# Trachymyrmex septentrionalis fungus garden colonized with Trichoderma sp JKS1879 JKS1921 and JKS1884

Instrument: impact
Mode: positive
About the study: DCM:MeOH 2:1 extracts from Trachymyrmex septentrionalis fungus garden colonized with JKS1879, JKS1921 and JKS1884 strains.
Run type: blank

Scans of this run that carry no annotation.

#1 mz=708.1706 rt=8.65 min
# Ion m/z	I
184.075	0.32
185.078	0.06
223.065	0.11
225.062	0.06
301.059	0.06
356.070	0.09
357.068	0.13
358.066	0.06
361.029	0.10
708.171	1.00

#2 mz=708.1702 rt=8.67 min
# Ion m/z	I
184.075	1.00
185.078	0.24
223.064	0.08
299.066	0.06
300.063	0.04
356.069	0.07
357.074	0.07
362.027	0.04
551.331	0.05
708.174	0.63

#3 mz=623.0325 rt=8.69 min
# Ion m/z	I
393.970	0.20
413.975	0.14
415.972	0.12
455.988	0.14
475.992	0.20
477.988	0.36
540.006	1.00
541.009	0.11
558.018	0.30
623.033	0.98

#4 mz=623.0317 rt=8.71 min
# Ion m/z	I
331.955	0.12
393.971	0.23
413.976	0.14
415.972	0.13
455.987	0.19
475.992	0.21
477.990	0.33
540.005	0.99
558.016	0.38
623.033	1.00

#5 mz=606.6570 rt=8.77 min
# Ion m/z	I
109.098	0.04
197.086	0.04
267.241	0.04
284.316	0.06
296.328	0.07
340.365	0.05
341.394	0.05
352.399	0.07
604.639	0.10
606.656	1.00

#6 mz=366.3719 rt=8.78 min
# Ion m/z	I
95.093	0.06
144.141	0.06
184.075	0.43
185.083	0.06
208.210	0.29
209.212	0.04
213.061	0.04
284.294	1.00
285.296	0.12
366.367	0.17

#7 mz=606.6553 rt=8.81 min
# Ion m/z	I
137.103	0.03
267.272	0.04
284.332	0.03
285.036	0.04
352.384	0.03
590.646	0.04
591.654	0.04
604.621	0.03
604.672	0.03
606.657	1.00

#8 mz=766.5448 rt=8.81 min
# Ion m/z	I
120.967	0.11
164.012	0.35
184.075	1.00
603.526	0.07
604.543	0.05
624.499	0.05
625.518	0.09
626.518	0.06
627.540	0.07
766.544	0.05

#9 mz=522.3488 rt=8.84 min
# Ion m/z	I
190.902	0.20
239.238	0.21
267.269	0.27
268.299	1.00
270.318	0.94
296.331	0.80
366.171	0.20
506.566	0.42
520.543	0.27
520.583	0.76

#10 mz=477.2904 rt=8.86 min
# Ion m/z	I
147.124	0.17
166.169	0.12
217.084	0.12
253.043	1.00
254.052	0.17
284.000	0.17
294.080	0.19
309.107	0.39
349.164	0.12
365.164	0.35

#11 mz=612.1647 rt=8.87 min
# Ion m/z	I
223.065	0.67
225.044	0.54
281.052	0.12
285.011	0.19
299.062	1.00
300.064	0.19
301.062	0.13
355.068	0.48
356.068	0.17
609.683	0.12

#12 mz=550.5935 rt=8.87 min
# Ion m/z	I
225.044	0.08
267.267	0.24
270.318	0.06
282.312	0.07
296.331	0.45
297.340	0.07
298.308	0.16
534.600	0.07
548.605	0.06
550.589	1.00

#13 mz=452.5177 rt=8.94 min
# Ion m/z	I
159.141	0.04
239.087	0.04
256.305	0.05
267.007	0.04
285.345	0.04
300.329	0.12
348.188	0.04
449.506	0.04
450.406	0.04
452.518	1.00

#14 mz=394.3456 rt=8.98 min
# Ion m/z	I
134.099	0.12
135.093	0.01
155.067	0.01
291.197	0.01
322.250	0.05
323.257	0.06
394.345	1.00

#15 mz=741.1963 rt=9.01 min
# Ion m/z	I
167.058	0.47
225.043	0.23
239.095	0.35
299.061	1.00
300.062	0.26
344.975	0.19
355.070	0.13
359.028	0.53
360.028	0.15
415.035	0.18

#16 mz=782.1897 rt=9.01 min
# Ion m/z	I
184.075	0.44
223.064	0.08
299.062	0.11
301.058	0.09
355.070	0.13
356.069	0.13
357.066	0.17
359.028	0.07
361.026	0.10
782.189	1.00

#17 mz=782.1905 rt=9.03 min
# Ion m/z	I
184.075	1.00
185.078	0.04
300.064	0.06
301.058	0.05
355.070	0.07
356.069	0.07
357.065	0.11
359.026	0.04
361.027	0.04
782.189	0.41

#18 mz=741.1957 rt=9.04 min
# Ion m/z	I
167.058	0.53
184.075	0.32
225.044	0.35
239.095	0.50
299.060	1.00
300.062	0.38
359.025	0.62
415.036	0.23
601.515	0.28
603.530	0.37

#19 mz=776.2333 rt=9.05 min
# Ion m/z	I
184.076	0.35
223.065	0.55
285.010	0.39
299.061	0.81
300.060	0.27
355.068	1.00
356.068	0.43
357.066	0.27
359.028	0.64
360.031	0.27

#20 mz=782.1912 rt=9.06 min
# Ion m/z	I
184.075	1.00
185.078	0.04
207.998	0.02
285.009	0.02
299.058	0.01
355.070	0.02
356.070	0.02
357.065	0.02
358.067	0.03
782.188	0.12

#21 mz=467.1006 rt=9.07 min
# Ion m/z	I
123.127	0.07
151.036	0.07
158.192	0.09
257.267	0.07
296.332	0.17
356.386	0.09
360.029	0.07
361.018	0.12
465.248	0.11
467.098	1.00

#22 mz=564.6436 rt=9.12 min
# Ion m/z	I
96.086	0.02
135.120	0.03
282.280	0.11
300.290	0.02
309.323	0.03
310.310	0.07
313.363	0.02
548.569	0.02
562.623	0.03
564.640	1.00

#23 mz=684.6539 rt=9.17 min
# Ion m/z	I
252.270	0.07
264.272	0.26
265.254	0.20
282.278	1.00
283.284	0.14
300.287	0.29
301.293	0.09
384.390	0.08
666.640	0.27
667.644	0.13

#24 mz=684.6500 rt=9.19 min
# Ion m/z	I
252.273	0.19
264.271	0.31
265.253	0.21
282.278	1.00
283.282	0.15
300.291	0.36
648.626	0.09
649.616	0.07
666.639	0.30
667.640	0.14

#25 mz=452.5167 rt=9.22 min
# Ion m/z	I
138.129	0.06
187.042	0.04
229.780	0.05
282.315	0.10
300.325	0.46
301.328	0.20
328.352	0.08
336.809	0.05
449.289	0.05
452.517	1.00

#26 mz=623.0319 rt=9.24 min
# Ion m/z	I
331.951	0.13
393.969	0.18
413.974	0.19
415.970	0.18
455.986	0.19
475.993	0.22
477.989	0.42
540.006	1.00
558.014	0.35
623.031	0.96

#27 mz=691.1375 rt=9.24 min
# Ion m/z	I
223.066	0.15
224.067	0.07
225.051	0.08
299.062	0.12
300.064	0.08
301.058	0.12
355.069	0.08
356.077	0.05
357.065	0.12
691.136	1.00

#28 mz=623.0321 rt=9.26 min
# Ion m/z	I
331.954	0.13
393.969	0.22
413.977	0.13
455.989	0.18
475.994	0.25
477.987	0.34
540.006	0.99
541.009	0.14
558.016	0.30
623.032	1.00

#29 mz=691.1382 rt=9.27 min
# Ion m/z	I
223.065	0.16
225.053	0.17
287.013	0.10
299.064	0.16
301.058	0.17
355.073	0.17
357.066	0.20
361.022	0.13
689.501	0.15
691.134	1.00

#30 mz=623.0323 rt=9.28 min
# Ion m/z	I
393.970	0.22
413.974	0.14
415.972	0.14
455.988	0.15
475.993	0.20
477.990	0.35
540.006	0.93
541.009	0.14
558.015	0.34
623.032	1.00

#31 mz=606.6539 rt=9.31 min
# Ion m/z	I
137.141	0.04
223.883	0.03
234.945	0.03
296.325	0.04
299.064	0.09
352.382	0.04
353.409	0.03
359.040	0.04
604.662	0.07
606.653	1.00

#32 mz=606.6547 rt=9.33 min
# Ion m/z	I
132.995	0.05
134.077	0.04
283.265	0.04
284.330	0.06
299.057	0.07
324.335	0.06
352.395	0.11
354.370	0.04
604.637	0.07
606.654	1.00

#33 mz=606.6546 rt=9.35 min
# Ion m/z	I
109.110	0.05
132.990	0.05
267.265	0.08
296.332	0.08
300.331	0.05
323.334	0.05
356.388	0.05
591.650	0.07
604.644	0.09
606.654	1.00

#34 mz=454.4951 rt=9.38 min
# Ion m/z	I
137.140	0.04
282.312	0.07
284.325	0.05
298.303	0.04
300.272	0.04
300.324	1.00
301.327	0.05
393.227	0.04
400.416	0.03
452.517	0.37

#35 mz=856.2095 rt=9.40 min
# Ion m/z	I
299.063	0.13
301.060	0.08
355.070	0.22
356.068	0.17
357.068	0.23
358.068	0.11
359.030	0.08
361.027	0.12
373.095	0.09
856.210	1.00

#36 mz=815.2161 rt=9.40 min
# Ion m/z	I
167.058	0.46
225.045	0.27
239.095	0.81
285.011	0.34
299.061	1.00
300.061	0.27
355.068	0.96
356.070	0.31
357.065	0.20
359.028	0.32

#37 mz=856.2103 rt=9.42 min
# Ion m/z	I
223.065	0.11
299.061	0.18
301.060	0.15
355.070	0.34
356.069	0.28
357.068	0.33
358.068	0.13
359.029	0.15
361.026	0.12
856.207	1.00

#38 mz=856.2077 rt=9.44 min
# Ion m/z	I
283.020	0.18
285.016	0.17
299.070	0.24
301.063	0.27
355.071	0.33
356.073	0.19
357.066	0.41
359.026	0.17
361.030	0.44
856.213	1.00

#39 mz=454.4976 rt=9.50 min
# Ion m/z	I
137.973	0.05
174.183	0.05
200.240	0.04
226.251	0.06
282.311	0.09
284.332	0.05
300.325	1.00
301.330	0.27
400.413	0.04
452.519	0.56

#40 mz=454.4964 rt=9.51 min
# Ion m/z	I
171.032	0.03
282.315	0.10
284.344	0.03
300.324	1.00
301.332	0.17
328.356	0.03
338.376	0.05
340.388	0.04
400.428	0.04
452.517	0.26

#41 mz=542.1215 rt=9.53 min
# Ion m/z	I
169.054	0.05
256.267	0.04
300.065	0.04
301.061	0.13
302.063	0.05
303.059	0.03
311.291	0.05
538.614	0.07
539.621	0.09
542.121	1.00

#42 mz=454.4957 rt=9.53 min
# Ion m/z	I
258.278	0.05
269.153	0.04
275.950	0.04
282.317	0.07
285.149	0.04
300.324	1.00
301.328	0.25
338.377	0.04
375.130	0.04
452.514	0.44

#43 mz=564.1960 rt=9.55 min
# Ion m/z	I
97.105	0.16
175.041	0.15
182.049	0.15
256.266	0.14
282.281	1.00
282.323	0.18
299.311	0.17
310.308	0.87
311.310	0.18
562.628	0.32

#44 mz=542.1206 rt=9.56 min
# Ion m/z	I
167.056	0.04
168.056	0.02
282.324	0.02
299.061	0.02
300.062	0.02
301.061	0.05
302.061	0.06
538.622	0.03
539.622	0.05
542.122	1.00

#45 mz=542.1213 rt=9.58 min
# Ion m/z	I
230.166	0.08
256.259	0.11
284.298	0.09
300.063	0.10
301.059	0.09
302.060	0.15
346.989	0.09
538.621	0.37
539.626	0.34
542.125	1.00

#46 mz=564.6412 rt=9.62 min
# Ion m/z	I
256.130	0.02
282.283	0.07
282.319	0.03
300.289	0.05
310.310	0.15
311.303	0.04
328.363	0.03
561.399	0.02
562.606	0.04
564.642	1.00

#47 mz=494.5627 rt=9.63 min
# Ion m/z	I
226.894	0.07
309.811	0.11
336.800	0.10
343.821	0.10
354.806	0.08
363.794	0.11
408.783	0.08
426.797	0.10
492.548	0.16
494.563	1.00

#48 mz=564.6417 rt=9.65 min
# Ion m/z	I
282.279	0.11
283.285	0.03
284.330	0.04
296.331	0.03
300.312	0.03
310.310	0.08
313.367	0.03
562.576	0.03
562.619	0.04
564.642	1.00

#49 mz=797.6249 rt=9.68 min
# Ion m/z	I
173.130	0.13
184.073	0.14
195.003	0.08
195.097	0.17
493.376	0.11
515.369	0.29
516.372	0.12
603.515	0.12
625.516	0.18
797.629	1.00

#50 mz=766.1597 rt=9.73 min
# Ion m/z	I
120.969	0.18
164.012	0.23
184.076	0.82
223.065	0.17
224.072	0.17
299.057	0.16
301.055	0.17
355.067	0.18
357.066	0.17
766.158	1.00

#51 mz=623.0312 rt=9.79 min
# Ion m/z	I
331.952	0.14
393.971	0.22
415.970	0.19
455.987	0.16
475.993	0.19
477.988	0.43
540.008	0.86
558.013	0.25
620.706	0.16
623.034	1.00

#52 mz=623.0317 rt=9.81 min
# Ion m/z	I
289.944	0.11
331.956	0.13
351.957	0.09
393.970	0.22
455.987	0.16
475.993	0.25
477.989	0.33
540.006	0.84
558.014	0.26
623.034	1.00

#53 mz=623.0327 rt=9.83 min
# Ion m/z	I
393.969	0.21
413.973	0.13
455.987	0.15
475.990	0.22
477.985	0.42
540.005	1.00
541.007	0.13
558.019	0.30
620.706	0.16
623.031	0.77

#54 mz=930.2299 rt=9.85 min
# Ion m/z	I
223.064	0.10
299.063	0.15
355.070	0.32
356.072	0.22
357.068	0.28
358.068	0.12
359.027	0.11
361.028	0.14
373.096	0.10
930.229	1.00

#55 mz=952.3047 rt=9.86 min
# Ion m/z	I
355.068	0.19
356.070	0.16
371.099	0.19
429.091	0.15
433.076	0.24
467.104	0.36
541.120	1.00
542.120	0.33
543.118	0.24
615.132	0.19

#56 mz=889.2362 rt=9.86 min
# Ion m/z	I
167.057	0.43
225.043	0.62
239.094	1.00
285.011	0.29
299.059	0.63
355.070	0.62
359.025	0.79
360.028	0.57
361.023	0.23
429.087	0.37

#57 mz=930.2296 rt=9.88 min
# Ion m/z	I
299.061	0.23
355.069	0.33
356.071	0.33
357.070	0.25
358.067	0.18
359.025	0.22
371.104	0.14
373.097	0.19
845.628	0.15
930.229	1.00

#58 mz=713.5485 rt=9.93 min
# Ion m/z	I
155.117	0.10
239.143	0.08
431.294	0.10
433.307	1.00
434.260	0.08
434.308	0.25
599.502	0.08
609.402	0.08
696.533	0.08
713.545	0.53

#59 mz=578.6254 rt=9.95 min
# Ion m/z	I
267.266	0.05
270.315	0.13
294.279	0.05
296.332	0.10
297.188	0.05
300.321	0.13
420.423	0.05
576.617	0.05
576.666	0.05
578.621	1.00

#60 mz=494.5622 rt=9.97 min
# Ion m/z	I
225.111	0.09
268.298	0.14
296.331	0.15
318.789	0.30
336.794	0.19
340.393	0.08
354.812	0.15
360.807	0.08
381.807	0.14
494.564	1.00

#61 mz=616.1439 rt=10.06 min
# Ion m/z	I
167.059	0.60
239.097	0.63
240.097	0.45
241.093	0.53
287.007	0.56
301.058	0.70
302.060	0.42
356.071	0.54
357.065	1.00
358.066	0.68

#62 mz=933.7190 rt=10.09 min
# Ion m/z	I
335.226	0.32
637.428	0.22
653.473	0.29
680.497	0.30
845.631	0.79
846.629	0.62
847.637	0.27
915.709	0.41
916.719	0.44
933.718	1.00

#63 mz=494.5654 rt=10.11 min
# Ion m/z	I
209.151	0.05
254.947	0.05
268.300	0.11
309.812	0.06
316.795	0.06
338.377	0.06
425.312	0.05
492.441	0.06
492.546	0.15
494.564	1.00

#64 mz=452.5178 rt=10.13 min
# Ion m/z	I
200.244	0.13
228.267	0.05
282.310	0.07
284.332	0.10
300.322	0.31
301.329	0.11
341.394	0.07
372.158	0.06
393.151	0.07
452.515	1.00

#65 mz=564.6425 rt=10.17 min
# Ion m/z	I
267.270	0.03
277.257	0.02
282.285	0.06
299.299	0.03
310.310	0.08
312.323	0.03
312.360	0.03
328.351	0.02
562.622	0.05
564.641	1.00

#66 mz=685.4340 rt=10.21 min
# Ion m/z	I
685.435	1.00

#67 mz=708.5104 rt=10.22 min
# Ion m/z	I
439.203	0.17
495.264	0.90
496.269	0.29
551.326	1.00
552.330	0.35
607.390	0.77
608.393	0.32
609.392	0.07
663.452	0.44
664.457	0.19

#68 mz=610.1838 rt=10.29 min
# Ion m/z	I
167.061	0.31
239.095	0.34
285.005	0.35
299.062	0.46
303.016	0.22
355.069	0.47
356.067	0.22
357.062	0.23
607.659	0.58
608.669	1.00

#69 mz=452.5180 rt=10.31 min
# Ion m/z	I
132.995	0.03
156.172	0.04
172.035	0.04
177.055	0.03
201.249	0.04
282.331	0.08
284.330	0.06
300.324	0.19
357.399	0.04
452.516	1.00

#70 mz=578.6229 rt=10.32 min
# Ion m/z	I
95.086	0.07
239.233	0.09
296.329	0.08
300.322	0.14
324.356	0.11
325.370	0.06
575.376	0.08
575.410	0.08
576.426	0.08
578.624	1.00

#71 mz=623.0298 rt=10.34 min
# Ion m/z	I
393.971	0.39
413.975	0.15
455.992	0.26
475.992	0.23
477.989	0.56
540.009	0.92
558.015	0.41
620.707	0.31
621.409	0.17
623.026	1.00

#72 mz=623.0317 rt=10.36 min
# Ion m/z	I
393.969	0.32
415.965	0.16
455.986	0.28
475.992	0.22
477.990	0.27
540.005	1.00
541.012	0.15
558.015	0.33
620.707	0.23
623.034	0.77

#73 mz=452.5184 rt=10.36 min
# Ion m/z	I
200.233	0.03
207.096	0.03
221.119	0.07
271.893	0.04
283.321	0.04
284.338	0.04
300.339	0.06
354.815	0.04
383.033	0.03
452.516	1.00

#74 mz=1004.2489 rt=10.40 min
# Ion m/z	I
299.062	0.34
300.062	0.28
301.063	0.22
355.068	0.67
356.070	0.53
357.065	0.52
361.024	0.29
371.102	0.25
373.095	0.22
1004.243	1.00

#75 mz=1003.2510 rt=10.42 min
# Ion m/z	I
299.061	0.45
355.069	1.00
356.069	0.57
357.067	0.53
359.028	0.46
361.028	0.26
371.100	0.41
429.089	0.29
430.088	0.41
1003.251	0.70

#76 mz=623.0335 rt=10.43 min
# Ion m/z	I
300.314	0.14
373.974	0.13
393.967	0.15
413.969	0.12
475.995	0.18
477.989	0.40
540.005	1.00
558.017	0.32
620.703	0.30
623.031	0.65

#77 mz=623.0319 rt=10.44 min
# Ion m/z	I
289.947	0.12
290.929	0.11
413.976	0.16
455.980	0.22
475.995	0.20
477.989	0.26
540.003	1.00
558.019	0.25
620.707	0.35
623.033	0.84

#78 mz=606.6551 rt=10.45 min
# Ion m/z	I
167.057	0.05
267.269	0.05
299.063	0.05
328.351	0.05
352.396	0.12
355.061	0.04
356.383	0.07
590.664	0.06
604.655	0.06
606.655	1.00

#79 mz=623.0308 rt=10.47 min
# Ion m/z	I
331.955	0.18
393.968	0.23
415.977	0.25
455.988	0.46
475.995	0.30
477.995	0.44
540.009	1.00
558.017	0.49
620.698	0.39
623.034	0.76

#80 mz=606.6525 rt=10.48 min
# Ion m/z	I
167.059	0.04
204.060	0.05
255.098	0.04
268.265	0.05
296.327	0.06
299.062	0.06
323.318	0.05
352.396	0.09
604.664	0.05
606.652	1.00

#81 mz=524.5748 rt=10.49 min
# Ion m/z	I
268.300	0.40
270.315	0.12
296.334	0.34
297.337	0.14
352.354	0.19
352.382	0.10
370.366	0.08
506.559	0.19
522.597	1.00
524.573	0.82

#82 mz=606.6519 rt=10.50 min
# Ion m/z	I
239.094	0.05
285.005	0.06
296.333	0.13
320.335	0.06
326.965	0.05
329.357	0.07
354.374	0.05
355.060	0.06
590.653	0.05
606.657	1.00

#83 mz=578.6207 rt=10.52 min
# Ion m/z	I
183.222	0.49
282.277	0.99
284.329	0.69
286.308	0.41
295.296	0.74
300.333	1.00
304.970	0.44
326.381	0.55
352.390	0.62
576.617	0.49

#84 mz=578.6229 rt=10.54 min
# Ion m/z	I
267.267	0.10
270.321	0.07
282.271	0.06
295.306	0.09
300.326	0.24
324.363	0.08
562.632	0.06
575.413	0.07
576.406	0.06
578.624	1.00

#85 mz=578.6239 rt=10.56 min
# Ion m/z	I
97.106	0.07
267.267	0.09
282.286	0.13
295.296	0.12
296.335	0.10
299.306	0.08
300.325	0.24
311.306	0.08
576.635	0.09
578.623	1.00

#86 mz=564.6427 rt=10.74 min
# Ion m/z	I
267.270	0.02
282.280	0.07
300.291	0.04
300.324	0.03
312.355	0.04
328.349	0.02
562.403	0.02
562.600	0.04
562.645	0.02
564.640	1.00

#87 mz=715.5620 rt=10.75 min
# Ion m/z	I
161.093	0.03
282.021	0.03
284.268	0.03
367.908	0.03
433.308	1.00
434.313	0.29
435.317	0.04
436.322	0.05
601.493	0.03
715.565	0.37

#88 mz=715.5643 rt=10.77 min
# Ion m/z	I
163.116	0.03
184.076	0.03
223.139	0.03
377.313	0.03
433.307	1.00
434.310	0.24
436.320	0.03
577.525	0.03
697.561	0.04
715.564	0.31

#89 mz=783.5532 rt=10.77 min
# Ion m/z	I
156.072	0.06
184.074	0.24
433.308	1.00
434.313	0.18
435.321	0.07
467.255	0.05
715.564	0.53
716.455	0.06
716.576	0.23
717.564	0.11

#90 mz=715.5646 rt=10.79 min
# Ion m/z	I
120.974	0.03
243.173	0.03
378.335	0.03
433.309	1.00
434.310	0.33
435.313	0.05
697.551	0.04
697.589	0.04
713.549	0.03
715.568	0.25

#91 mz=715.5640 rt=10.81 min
# Ion m/z	I
137.063	0.02
158.966	0.04
161.142	0.02
173.104	0.02
241.072	0.02
272.971	0.02
433.306	1.00
434.309	0.18
435.317	0.05
715.565	0.29

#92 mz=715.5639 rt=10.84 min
# Ion m/z	I
145.064	0.06
161.094	0.06
237.077	0.09
238.175	0.05
263.237	0.06
433.307	1.00
434.309	0.36
673.989	0.05
713.649	0.06
715.557	0.37

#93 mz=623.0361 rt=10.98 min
# Ion m/z	I
208.965	0.14
300.324	0.27
391.971	0.13
393.977	0.24
413.973	0.22
455.988	0.23
477.985	0.46
540.002	1.00
558.017	0.27
620.701	0.65

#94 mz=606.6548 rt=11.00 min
# Ion m/z	I
239.244	0.04
244.867	0.04
270.337	0.05
296.336	0.08
328.359	0.06
352.396	0.05
356.395	0.05
370.408	0.07
590.660	0.05
606.652	1.00

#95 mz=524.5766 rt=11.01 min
# Ion m/z	I
239.239	0.10
268.299	0.73
269.300	0.19
282.314	0.11
296.328	0.50
300.328	0.09
354.373	0.13
506.573	0.14
522.594	0.89
524.573	1.00

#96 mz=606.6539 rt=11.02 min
# Ion m/z	I
97.073	0.04
149.055	0.04
237.113	0.04
267.264	0.04
296.330	0.05
313.119	0.04
326.368	0.05
328.348	0.05
590.639	0.04
606.657	1.00

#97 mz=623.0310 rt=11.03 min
# Ion m/z	I
300.321	0.37
301.326	0.22
391.977	0.17
475.990	0.38
477.988	0.50
540.002	0.80
558.021	0.28
620.711	0.54
621.424	0.30
623.024	1.00

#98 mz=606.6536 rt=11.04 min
# Ion m/z	I
111.120	0.04
296.327	0.04
299.317	0.04
310.312	0.07
328.356	0.06
340.393	0.04
352.391	0.04
355.070	0.04
370.419	0.04
606.651	1.00

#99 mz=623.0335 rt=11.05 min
# Ion m/z	I
245.936	0.16
300.329	0.25
331.954	0.16
393.974	0.26
475.996	0.21
477.985	0.43
540.010	0.89
558.015	0.37
620.711	0.64
623.033	1.00

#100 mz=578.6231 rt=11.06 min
# Ion m/z	I
295.301	0.07
296.330	0.05
300.284	0.06
300.325	0.24
301.347	0.06
351.002	0.05
352.384	0.05
562.630	0.05
576.623	0.08
578.624	1.00
